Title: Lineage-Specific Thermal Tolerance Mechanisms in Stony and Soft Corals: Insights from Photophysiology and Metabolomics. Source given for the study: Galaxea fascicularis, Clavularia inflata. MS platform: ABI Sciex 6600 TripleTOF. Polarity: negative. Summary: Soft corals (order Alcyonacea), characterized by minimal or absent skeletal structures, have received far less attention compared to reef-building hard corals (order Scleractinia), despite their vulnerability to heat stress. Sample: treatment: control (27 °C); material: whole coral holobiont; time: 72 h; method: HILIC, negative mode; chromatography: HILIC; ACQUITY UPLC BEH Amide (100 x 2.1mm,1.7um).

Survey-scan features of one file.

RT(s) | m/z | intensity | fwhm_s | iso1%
328 | 370.944 | 2.3e3 | 7 | -
328 | 530.711 | 2.3e3 | 7 | -
328 | 650.594 | 2.3e3 | 6 | -
328 | 810.583 | 2.3e3 | 7 | -
328 | 848.538 | 2.2e3 | 6 | -
328 | 812.563 | 2.2e3 | 5 | -
328 | 836.601 | 2.2e3 | 6 | -
329 | 292.826 | 1.1e4 | 9 | -
329 | 354.915 | 3.2e3 | 7 | -
329 | 514.682 | 3.1e3 | 7 | -
330 | 245.042 | 5.0e3 | 3 | -
332 | 685.156 | 1.2e4 | 4 | 26
332 | 237.060 | 3.1e3 | 4 | -
332 | 745.179 | 3.1e3 | 4 | -
333 | 647.201 | 3.0e4 | 4 | 27
333 | 625.136 | 3.5e3 | 4 | -
334 | 650.175 | 9.4e3 | 5 | 20
334 | 157.122 | 2.2e3 | 26 | -
335 | 367.069 | 2.2e3 | 6 | -
336 | 485.306 | 3.8e3 | 4 | 32
336 | 211.059 | 4.4e3 | 16 | -
336 | 153.066 | 4.3e3 | 4 | -
336 | 544.271 | 3.4e3 | 6 | -
336 | 135.029 | 2.3e3 | 14 | -
336 | 179.055 | 2.3e3 | 8 | -
337 | 718.249 | 6.8e3 | 4 | 22
337 | 539.327 | 4.1e3 | 5 | 31
337 | 396.124 | 3.0e3 | 11 | 18
337 | 515.317 | 3.3e4 | 5 | 28
337 | 168.017 | 5.0e3 | 4 | -
337 | 322.090 | 2.5e3 | 4 | -
338 | 283.112 | 1.6e4 | 3 | 12
338 | 299.086 | 1.5e4 | 4 | 11
338 | 88.040 | 1.3e4 | 4 | -
338 | 130.061 | 9.8e3 | 4 | -
338 | 472.241 | 4.2e3 | 5 | -
338 | 483.190 | 4.1e3 | 4 | -
338 | 415.118 | 2.4e3 | 6 | -
339 | 227.103 | 3.3e3 | 4 | -
339 | 397.009 | 3.2e3 | 2 | -
339 | 212.057 | 2.7e3 | 4 | -
339 | 290.071 | 3.3e3 | 2 | -
340 | 165.019 | 2.4e4 | 4 | 11
340 | 259.129 | 2.2e4 | 4 | 12
340 | 121.029 | 1.6e4 | 4 | 6
340 | 696.311 | 7.7e3 | 2 | 43
340 | 556.342 | 6.5e3 | 4 | -
340 | 374.167 | 3.8e3 | 4 | 14
340 | 404.174 | 2.9e3 | 4 | 20
340 | 700.324 | 2.6e3 | 2 | 39
340 | 473.236 | 2.2e3 | 6 | 26
341 | 232.045 | 9.9e3 | 3 | -
341 | 241.120 | 3.6e3 | 3 | -
341 | 339.902 | 3.0e3 | 25 | -
341 | 444.279 | 2.9e3 | 5 | 18
342 | 61.988 | 1.3e4 | 20 | -
342 | 374.116 | 3.2e3 | 3 | -
342 | 94.980 | 2.6e3 | 64 | -
342 | 372.187 | 8.5e3 | 4 | -
342 | 245.059 | 3.0e3 | 3 | -
342 | 152.036 | 3.0e3 | 9 | -
343 | 683.406 | 4.2e3 | 6 | 30
343 | 360.152 | 3.7e3 | 6 | -
343 | 414.268 | 3.7e3 | 7 | 17
343 | 489.228 | 3.5e3 | 6 | 20
343 | 285.027 | 3.3e3 | 11 | -
343 | 243.017 | 2.7e3 | 4 | -
344 | 308.097 | 3.0e4 | 4 | 13
344 | 76.970 | 8.1e3 | 65 | -
344 | 187.108 | 3.5e3 | 5 | -
344 | 259.011 | 2.4e3 | 2 | -
345 | 157.061 | 1.7e4 | 3 | -
345 | 157.097 | 9.4e3 | 6 | 10
345 | 195.050 | 4.1e3 | 13 | -
345 | 364.159 | 3.0e3 | 4 | -
345 | 391.204 | 2.5e3 | 4 | -
345 | 222.097 | 2.5e3 | 3 | -
345 | 160.097 | 2.2e3 | 3 | -
345 | 113.108 | 2.2e3 | 5 | -
346 | 184.108 | 1.7e4 | 5 | 10
346 | 146.081 | 9.7e3 | 4 | 5
346 | 220.118 | 8.1e3 | 4 | 12
346 | 225.097 | 3.6e3 | 4 | -
346 | 101.024 | 2.3e3 | 4 | -
346 | 186.088 | 7.2e3 | 4 | -
346 | 258.181 | 5.3e3 | 9 | -
346 | 597.241 | 3.4e3 | 3 | 34
346 | 118.050 | 2.9e3 | 6 | -
346 | 505.205 | 2.2e3 | 3 | -
347 | 60.993 | 7.0e3 | 56 | -
347 | 196.108 | 3.7e3 | 5 | -
347 | 407.155 | 3.1e3 | 3 | -
347 | 365.133 | 3.1e3 | 7 | 29
347 | 428.284 | 2.8e3 | 4 | 23
347 | 330.165 | 3.8e3 | 4 | 16
347 | 218.029 | 3.8e3 | 3 | -
347 | 421.170 | 3.0e3 | 3 | -
347 | 93.045 | 2.5e3 | 4 | -
348 | 646.370 | 2.2e3 | 3 | -
349 | 185.056 | 3.7e4 | 4 | 10
349 | 158.045 | 1.6e4 | 6 | 8
349 | 114.055 | 1.2e4 | 4 | -
349 | 167.045 | 7.4e3 | 3 | -
349 | 337.904 | 6.4e3 | 26 | -
349 | 149.071 | 4.6e3 | 4 | -
349 | 629.359 | 3.2e3 | 3 | -
349 | 319.112 | 1.3e4 | 3 | 18
349 | 179.978 | 7.4e3 | 3 | -
349 | 126.055 | 3.5e3 | 2 | -
350 | 339.034 | 5.4e3 | 3 | -
350 | 316.050 | 3.5e3 | 3 | -
350 | 399.051 | 2.9e3 | 3 | -
350 | 421.028 | 2.5e3 | 2 | -
351 | 265.146 | 7.9e3 | 20 | -
351 | 373.101 | 5.3e3 | 8 | 26
351 | 602.348 | 2.8e3 | 3 | -
351 | 641.395 | 2.2e3 | 4 | -
352 | 404.101 | 3.8e3 | 4 | -
352 | 194.905 | 3.0e3 | 5 | -
354 | 341.107 | 1.3e4 | 4 | 10
354 | 240.963 | 3.0e3 | 4 | -
354 | 180.027 | 2.2e3 | 4 | -
354 | 294.902 | 3.4e4 | 3 | -
354 | 228.931 | 3.2e4 | 3 | -
354 | 400.865 | 2.7e4 | 3 | -
354 | 334.894 | 2.1e4 | 3 | -
354 | 440.857 | 1.4e4 | 3 | -
354 | 122.967 | 9.0e3 | 4 | -
354 | 272.920 | 4.0e3 | 3 | -
354 | 166.956 | 3.3e3 | 3 | -
354 | 100.985 | 3.3e3 | 4 | -
354 | 162.959 | 2.7e3 | 3 | -
354 | 484.843 | 2.6e3 | 2 | -
354 | 322.965 | 2.2e3 | 3 | -
354 | 280.957 | 2.2e3 | 3 | -
355 | 310.933 | 3.7e4 | 4 | 5
355 | 376.905 | 3.2e4 | 4 | -
355 | 416.897 | 2.1e4 | 3 | -
355 | 482.867 | 2.0e4 | 3 | -
355 | 612.794 | 1.6e4 | 3 | -
355 | 588.831 | 1.4e4 | 3 | -
355 | 522.859 | 1.3e4 | 3 | -
355 | 506.829 | 1.3e4 | 3 | -
355 | 824.720 | 1.2e4 | 3 | -
355 | 546.821 | 9.0e3 | 3 | -
355 | 930.686 | 7.5e3 | 2 | -
355 | 694.794 | 7.5e3 | 3 | -
355 | 628.822 | 7.3e3 | 3 | -
355 | 718.757 | 6.9e3 | 3 | -
355 | 882.761 | 6.9e3 | 3 | -
355 | 776.798 | 6.2e3 | 3 | -
355 | 840.751 | 5.9e3 | 2 | -
355 | 988.728 | 5.2e3 | 3 | -
355 | 652.787 | 5.0e3 | 3 | -
355 | 946.716 | 5.0e3 | 2 | -
355 | 800.760 | 4.4e3 | 3 | -
355 | 734.788 | 4.4e3 | 3 | -
355 | 1094.692 | 4.3e3 | 3 | -
355 | 144.975 | 3.3e3 | 3 | -
355 | 906.723 | 3.2e3 | 2 | -
355 | 338.997 | 2.6e3 | 4 | -
355 | 420.999 | 2.3e3 | 4 | -
356 | 474.938 | 4.0e4 | 4 | 13
356 | 392.936 | 3.8e4 | 4 | 8
356 | 458.906 | 2.8e4 | 4 | -
356 | 564.870 | 2.2e4 | 3 | -
356 | 498.898 | 1.9e4 | 4 | 18
356 | 164.977 | 1.7e4 | 6 | -
356 | 604.863 | 1.1e4 | 3 | -
356 | 670.833 | 1.1e4 | 3 | -
356 | 710.826 | 6.6e3 | 3 | -
356 | 858.802 | 6.1e3 | 3 | -
356 | 898.792 | 3.8e3 | 3 | -
356 | 816.789 | 3.2e3 | 2 | -
356 | 964.762 | 3.2e3 | 2 | -
356 | 1070.725 | 3.0e3 | 2 | -
356 | 176.983 | 2.5e3 | 4 | -
356 | 323.019 | 2.3e3 | 3 | -
356 | 540.910 | 3.8e4 | 4 | 12
356 | 728.876 | 2.9e4 | 4 | 12
356 | 662.904 | 2.4e4 | 4 | 62
356 | 646.872 | 1.9e4 | 4 | -
356 | 580.901 | 1.9e4 | 4 | 38
356 | 768.870 | 1.3e4 | 3 | -
356 | 834.838 | 1.2e4 | 4 | -
356 | 752.838 | 1.2e4 | 3 | -
356 | 369.977 | 1.1e4 | 5 | 22
356 | 686.864 | 1.1e4 | 4 | 33
356 | 517.951 | 9.5e3 | 5 | -
356 | 683.910 | 8.4e3 | 3 | -
356 | 435.948 | 7.8e3 | 4 | -
356 | 792.831 | 6.1e3 | 3 | -
356 | 287.976 | 5.7e3 | 4 | -
356 | 874.831 | 5.5e3 | 3 | -
356 | 548.928 | 5.5e3 | 5 | -
356 | 736.894 | 5.2e3 | 3 | -
356 | 940.800 | 4.7e3 | 3 | -
356 | 470.993 | 3.7e3 | 4 | -
356 | 632.934 | 2.2e3 | 3 | -
357 | 810.879 | 3.1e4 | 4 | 16
